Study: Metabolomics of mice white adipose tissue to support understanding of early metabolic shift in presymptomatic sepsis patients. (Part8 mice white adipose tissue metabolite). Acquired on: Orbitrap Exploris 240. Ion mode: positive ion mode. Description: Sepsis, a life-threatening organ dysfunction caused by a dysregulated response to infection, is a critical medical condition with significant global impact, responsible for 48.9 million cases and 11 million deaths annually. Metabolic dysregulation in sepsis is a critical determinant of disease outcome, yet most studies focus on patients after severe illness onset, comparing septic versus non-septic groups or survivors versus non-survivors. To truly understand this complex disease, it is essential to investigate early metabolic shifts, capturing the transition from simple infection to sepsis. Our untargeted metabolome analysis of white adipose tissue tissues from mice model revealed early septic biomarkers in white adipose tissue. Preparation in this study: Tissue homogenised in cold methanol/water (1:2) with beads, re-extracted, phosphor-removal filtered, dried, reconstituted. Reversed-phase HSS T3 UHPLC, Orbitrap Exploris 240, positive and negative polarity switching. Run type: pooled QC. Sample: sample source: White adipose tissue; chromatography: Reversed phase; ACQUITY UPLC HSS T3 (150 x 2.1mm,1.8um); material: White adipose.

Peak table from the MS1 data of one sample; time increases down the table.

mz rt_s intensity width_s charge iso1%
142.123 437 2.2e5 4 - -
125.096 437 1.9e5 3 - -
227.022 437 7.0e5 3 - -
203.128 437 6.6e5 3 - -
183.102 437 3.1e5 12 - -
837.311 439 8.1e5 4 - -
671.391 439 7.6e5 3 2 52
671.641 439 5.5e5 3 - -
888.148 439 5.0e5 3 - -
195.099 439 6.3e5 3 - -
83.086 439 5.6e5 3 - -
185.115 439 5.5e5 4 - -
173.117 439 4.4e5 6 - -
753.477 439 1.9e5 5 - -
752.235 440 2.4e5 3 - -
779.894 441 2.4e5 5 - -
123.117 442 2.9e5 18 - -
177.127 443 7.8e5 3 - -
880.201 443 4.5e5 5 - -
201.149 443 5.9e5 3 - -
165.127 443 5.2e5 3 - -
85.065 443 4.0e5 3 - -
84.960 443 2.3e5 11 - -
243.088 444 7.5e5 3 - -
227.022 444 6.6e5 4 - -
334.178 444 4.6e5 3 - -
189.112 444 3.6e5 4 - -
747.431 445 4.7e5 3 - -
798.104 445 2.7e5 7 - -
796.411 445 9.0e5 3 - -
739.739 445 5.5e5 3 - -
828.427 445 3.2e5 3 - -
683.138 446 8.5e5 3 - -
767.138 446 7.2e5 5 - -
796.566 446 7.2e5 3 - -
767.026 446 5.6e5 3 - -
766.951 446 5.0e5 3 - -
862.943 446 3.9e5 5 - -
828.226 446 3.7e5 3 - -
812.957 446 2.4e5 3 - -
928.491 447 7.9e5 3 - -
862.693 447 4.1e5 4 - -
651.954 447 8.9e5 3 - -
796.527 447 5.0e5 3 - -
728.604 447 2.6e5 4 - -
255.157 449 4.5e5 3 - -
800.803 449 2.5e5 9 - -
963.544 449 5.6e5 3 - -
155.143 449 3.4e5 3 - -
775.230 450 6.1e5 3 - -
775.431 450 4.9e5 5 - -
805.699 450 4.2e5 8 - -
167.107 450 4.1e5 22 - -
211.133 450 2.0e5 22 - -
293.196 451 4.8e5 3 - -
101.060 452 2.6e5 9 - -
100.076 452 2.3e5 14 - -
304.176 452 2.3e5 9 - -
241.142 452 2.1e5 5 - -
88.022 453 4.3e5 3 - -
227.022 453 2.6e5 5 - -
811.808 453 2.1e5 7 - -
249.112 453 4.3e5 3 - -
209.117 454 3.2e5 3 - -
197.151 455 6.7e5 3 - -
109.065 455 5.5e5 3 - -
151.112 455 4.1e5 5 - -
315.134 455 4.0e5 3 - -
239.059 455 3.4e5 10 - -
241.038 455 2.0e5 3 - -
236.162 455 8.5e5 3 - -
268.188 455 7.7e5 3 - -
215.164 455 2.6e5 7 - -
179.143 455 2.4e5 12 - -
167.091 455 2.0e5 10 - -
84.960 455 1.7e5 7 - -
728.443 456 4.8e5 3 - -
227.128 456 3.1e5 12 - -
247.130 457 8.4e5 3 - -
185.117 457 4.4e5 8 - -
238.179 457 3.7e5 5 - -
227.164 457 2.2e5 10 - -
99.044 457 7.6e5 3 - -
216.196 457 7.6e5 3 - -
461.291 457 6.5e5 3 2 46
439.278 457 6.0e5 3 - -
225.110 457 4.4e5 3 - -
217.143 457 3.7e5 3 - -
483.304 458 8.3e5 3 2 58
169.122 458 3.8e5 29 - -
527.330 459 7.5e5 3 - -
549.343 459 6.2e5 3 - -
193.121 459 2.3e5 4 - -
226.951 459 1.6e5 7 - -
245.100 459 1.6e5 6 - -
226.141 459 1.5e5 5 - -
585.897 459 5.0e5 2 - -
571.357 459 4.5e5 3 - -
209.115 459 3.7e5 3 - -
593.369 459 3.7e5 3 - -
173.117 459 2.5e5 4 - -
311.183 459 2.0e5 4 - -
107.085 459 1.8e5 7 - -
194.116 459 1.5e5 5 - -
101.096 459 1.4e5 5 - -
144.138 460 7.7e5 3 - -
241.141 460 7.6e5 3 - -
186.149 460 7.1e5 4 - -
687.209 460 5.4e5 3 - -
187.133 460 4.7e5 4 - -
824.451 460 3.8e5 3 - -
201.149 460 3.6e5 7 - -
271.190 460 3.0e5 5 - -
137.096 460 2.8e5 5 - -
308.900 460 1.5e5 7 - -
315.134 461 7.3e5 4 - -
337.116 461 6.1e5 3 - -
101.060 461 2.2e5 8 - -
536.406 461 2.0e5 3 - -
367.269 461 9.1e5 5 - -
239.128 461 3.4e5 3 - -
261.110 461 3.3e5 3 - -
153.127 461 2.4e5 3 - -
117.091 461 2.4e5 3 - -
436.254 462 2.0e5 3 - -
353.266 462 2.0e5 6 - -
196.170 462 1.7e5 6 - -
381.297 463 2.3e5 6 - -
257.115 463 8.9e5 3 - -
273.110 463 5.0e5 3 - -
267.195 463 4.7e5 3 - -
200.165 463 4.3e5 3 - -
281.173 463 3.7e5 3 - -
198.185 463 3.7e5 3 - -
235.169 463 3.2e5 3 - -
249.185 463 2.6e5 5 - -
300.061 464 7.0e5 3 - -
192.138 464 6.1e5 3 - -
297.046 464 6.0e5 3 - -
313.077 464 4.8e5 3 - -
301.058 464 4.4e5 3 - -
199.180 465 5.3e5 4 - -
785.388 465 3.1e5 5 - -
264.873 465 2.5e5 17 - -
227.212 465 8.3e5 3 - -
203.086 465 4.2e5 16 - -
246.222 465 4.2e5 3 - -
90.977 465 3.9e5 86 - -
133.101 465 3.4e5 3 - -
129.091 465 2.5e5 3 - -
115.075 465 2.4e5 5 - -
119.085 465 2.4e5 3 - -
121.101 465 2.1e5 5 - -
95.085 466 6.8e5 6 - -
763.051 466 5.1e5 3 - -
762.909 466 4.2e5 5 - -
151.148 466 3.3e5 3 - -
85.065 466 2.4e5 15 - -
658.288 467 4.4e5 4 - -
127.112 467 3.7e5 5 - -
821.437 467 3.6e5 6 - -
763.192 467 3.4e5 3 - -
236.907 467 3.2e5 86 - -
123.117 467 2.7e5 22 - -
241.178 467 6.6e5 4 - -
255.158 467 5.6e5 7 - -
762.982 467 4.8e5 3 - -
617.356 467 4.5e5 4 - -
859.991 467 4.1e5 6 - -
821.670 467 4.1e5 3 - -
821.513 467 3.2e5 6 - -
123.080 467 2.7e5 24 - -
221.154 467 2.7e5 5 - -
195.138 468 4.4e5 11 - -
798.492 468 4.2e5 5 - -
798.709 468 3.1e5 4 - -
217.143 468 2.9e5 5 - -
255.195 468 2.4e5 3 - -
346.222 469 8.0e5 3 - -
191.164 469 6.0e5 3 - -
175.112 469 5.9e5 3 - -
259.130 469 4.8e5 3 - -
798.427 469 4.6e5 2 - -
798.350 469 3.8e5 5 - -
289.141 469 8.9e5 7 - -
207.032 469 8.5e5 3 - -
265.053 469 7.6e5 3 - -
239.059 469 6.2e5 3 - -
859.916 469 6.1e5 3 - -
859.837 469 5.8e5 3 - -
798.565 469 2.9e5 4 - -
141.102 469 1.9e5 61 - -
212.164 469 1.8e5 5 - -
211.133 469 1.8e5 28 - -
450.825 469 1.7e5 59 - -
240.196 470 5.7e5 3 - -
215.164 470 4.5e5 5 - -
279.030 470 4.3e5 3 - -
798.278 470 4.1e5 5 - -
183.138 470 2.9e5 10 - -
859.531 470 2.5e5 4 - -
170.154 471 9.1e5 3 - -
237.157 471 6.2e5 3 - -
308.170 471 5.7e5 3 - -
241.141 471 4.2e5 3 - -
442.337 471 2.0e5 4 - -
99.044 471 1.8e5 7 - -
191.143 471 1.7e5 4 - -
81.070 471 5.6e5 5 - -
237.147 471 4.4e5 9 - -
137.132 471 3.4e5 3 - -
100.076 471 3.0e5 7 - -
185.154 471 2.2e5 7 - -
317.243 472 6.0e5 3 - -
247.132 472 3.2e5 6 - -
102.091 472 3.2e5 3 - -
133.086 472 1.5e5 56 - -
165.091 472 1.2e5 12 - -
268.238 473 2.4e5 4 - -
127.956 473 1.3e5 5 - -
348.990 473 6.4e5 3 - -
350.987 473 6.1e5 3 - -
98.984 473 5.7e5 3 - -
254.994 473 5.5e5 3 - -
176.989 473 5.3e5 3 - -
325.199 473 1.5e5 4 - -
83.060 473 1.3e5 55 - -
392.228 474 5.0e5 3 - -
244.206 474 4.4e5 3 - -
415.211 475 3.7e5 2 - -
314.850 475 3.2e5 92 - -
253.143 475 2.2e5 7 - -
168.919 475 1.3e5 8 - -
121.101 475 1.3e5 8 - -
308.185 475 4.3e5 3 - -
223.117 475 1.8e5 56 - -
179.143 475 1.6e5 6 - -
226.141 475 1.4e5 5 - -
202.180 476 7.7e5 3 - -
266.139 476 6.2e5 4 - -
210.185 476 2.3e5 3 - -
231.138 476 1.2e5 3 - -
97.065 476 1.1e5 9 - -
242.212 477 4.9e5 4 - -
181.159 477 1.5e5 6 - -
163.148 477 1.2e5 7 - -
99.080 477 1.0e5 8 - -
620.291 477 7.2e5 3 - -
87.077 477 2.7e5 32 - -
283.190 477 1.9e5 5 - -
396.274 478 3.2e5 4 - -
221.117 478 1.4e5 4 - -
203.107 478 1.3e5 3 - -
324.274 478 1.3e5 10 - -
177.127 478 8.4e5 3 - -
97.101 478 6.3e5 3 - -
135.080 478 5.0e5 3 - -
179.107 478 4.5e5 3 - -
313.077 478 4.3e5 9 - -
277.179 478 3.8e5 5 - -
311.185 478 2.7e5 3 - -
163.075 478 2.0e5 3 - -
207.174 478 1.9e5 10 - -
271.227 478 1.1e5 20 - -
193.122 478 1.1e5 7 - -
123.092 478 1.0e5 3 - -
309.204 479 5.6e5 4 - -
304.894 479 3.9e5 89 - -
187.148 479 3.8e5 4 - -
427.317 479 3.4e5 3 - -
205.159 479 3.1e5 5 - -
217.143 479 2.2e5 7 - -
71.086 479 1.5e5 34 - -
115.039 479 1.2e5 4 - -
301.141 479 1.1e5 6 - -
376.297 480 5.5e5 21 - -
240.196 480 2.2e5 4 - -
213.185 480 2.1e5 16 - -
161.132 480 1.3e5 5 - -
115.075 480 1.2e5 20 - -
228.269 480 6.9e5 3 - -
213.148 480 2.8e5 11 - -
139.112 480 1.4e5 9 - -
228.232 480 1.1e5 4 - -
251.070 480 1.1e5 7 - -
310.310 480 1.0e5 3 - -
135.117 480 9.8e4 3 - -
321.315 480 9.4e4 6 - -
285.206 481 3.7e5 4 - -
181.122 481 3.5e5 4 - -
490.265 481 3.3e5 3 - -
307.188 481 2.3e5 3 - -
339.214 481 2.3e5 3 - -
241.143 481 2.3e5 3 - -
333.300 481 1.4e5 9 - -
399.235 481 1.1e5 4 - -
299.062 482 7.6e5 7 1 23
295.190 482 5.6e5 3 - -
318.281 482 4.8e5 3 - -
87.083 482 4.5e5 4 - -
446.238 482 4.0e5 3 - -
355.246 482 3.5e5 3 - -
279.232 482 2.5e5 3 - -
297.046 482 2.3e5 7 - -
87.085 482 2.3e5 4 - -
297.242 482 2.2e5 4 - -
238.141 482 1.7e5 3 - -
500.379 482 1.3e5 3 - -
281.051 482 9.6e4 5 - -
369.384 482 2.6e5 18 - -
287.233 482 2.0e5 3 - -
102.128 482 1.1e5 20 - -
678.338 482 1.0e5 12 - -
269.211 483 2.1e5 8 - -
127.956 483 1.4e5 49 - -
227.201 484 8.1e5 3 - -
359.316 484 5.5e5 13 - -
341.305 484 3.5e5 12 - -
384.274 484 3.4e5 6 - -
210.185 484 3.0e5 3 - -
786.601 484 1.9e5 30 - -
281.247 484 1.8e5 45 - -
119.959 484 1.8e5 59 - -
99.044 484 1.1e5 7 - -
460.270 484 7.8e5 3 - -
281.138 484 7.6e5 3 - -
488.301 484 5.8e5 3 - -
453.168 484 5.3e5 3 - -
548.322 484 5.2e5 3 - -
458.235 484 4.3e5 3 - -
319.175 484 3.9e5 3 - -
184.170 484 3.5e5 3 - -
397.201 484 3.3e5 3 - -
223.169 484 3.2e5 14 - -
217.106 484 1.5e5 57 - -
701.064 484 1.4e5 3 - -
90.091 484 1.4e5 55 - -
397.272 484 1.1e5 8 - -
282.883 484 9.9e4 51 - -
267.268 484 9.7e4 4 - -
173.154 485 4.3e5 4 - -
271.188 485 3.0e5 5 - -
251.173 485 2.6e5 3 - -
115.112 485 2.5e5 4 - -
183.174 485 1.9e5 18 - -
88.112 485 1.2e5 53 - -
476.306 485 1.1e5 16 - -
616.177 486 7.1e5 3 1 41
254.211 486 4.6e5 3 - -
236.165 486 4.0e5 3 - -
620.363 486 3.4e5 3 - -
117.091 486 1.6e5 16 - -
127.112 486 1.3e5 4 - -
298.207 486 1.1e5 19 - -
230.248 486 7.8e5 3 - -
225.091 486 3.1e5 3 - -
226.141 486 1.3e5 44 - -
267.157 486 1.2e5 9 - -
300.202 486 1.1e5 41 - -
214.253 487 5.3e5 4 - -
225.128 487 5.0e5 4 - -
283.188 487 2.5e5 4 - -
225.185 487 1.5e5 56 - -
175.148 487 1.4e5 8 - -
310.310 487 1.1e5 9 - -
229.199 487 1.1e5 3 - -
116.071 487 1.1e5 45 - -
413.266 487 1.1e5 42 - -
247.227 487 9.1e4 3 - -
189.112 488 7.5e5 3 - -
129.055 488 7.0e5 3 - -
253.180 488 5.1e5 5 - -
331.217 488 3.2e5 3 - -
111.044 488 2.8e5 3 - -
289.178 488 1.8e5 3 - -
226.217 488 1.7e5 4 - -
147.065 488 1.5e5 3 - -
179.143 488 9.3e4 4 - -
430.346 488 6.6e5 3 - -
143.070 488 3.9e5 3 - -
706.328 488 3.4e5 3 - -
377.300 488 3.1e5 3 - -
200.237 488 3.1e5 3 - -
149.132 488 2.4e5 5 - -
167.143 488 1.3e5 7 - -
115.039 488 1.2e5 9 - -
249.146 489 8.4e5 3 - -
177.127 489 4.5e5 4 - -
135.117 489 3.8e5 4 - -
153.127 489 3.4e5 4 - -
253.141 489 3.2e5 4 - -
219.174 489 3.1e5 6 - -
149.060 489 2.6e5 3 - -
269.247 489 1.1e5 8 - -
128.071 489 1.0e5 7 - -
163.148 489 8.8e4 6 - -
310.235 490 5.5e5 4 - -
294.206 490 3.6e5 3 - -
149.096 490 3.5e5 4 - -
239.200 490 2.3e5 5 - -
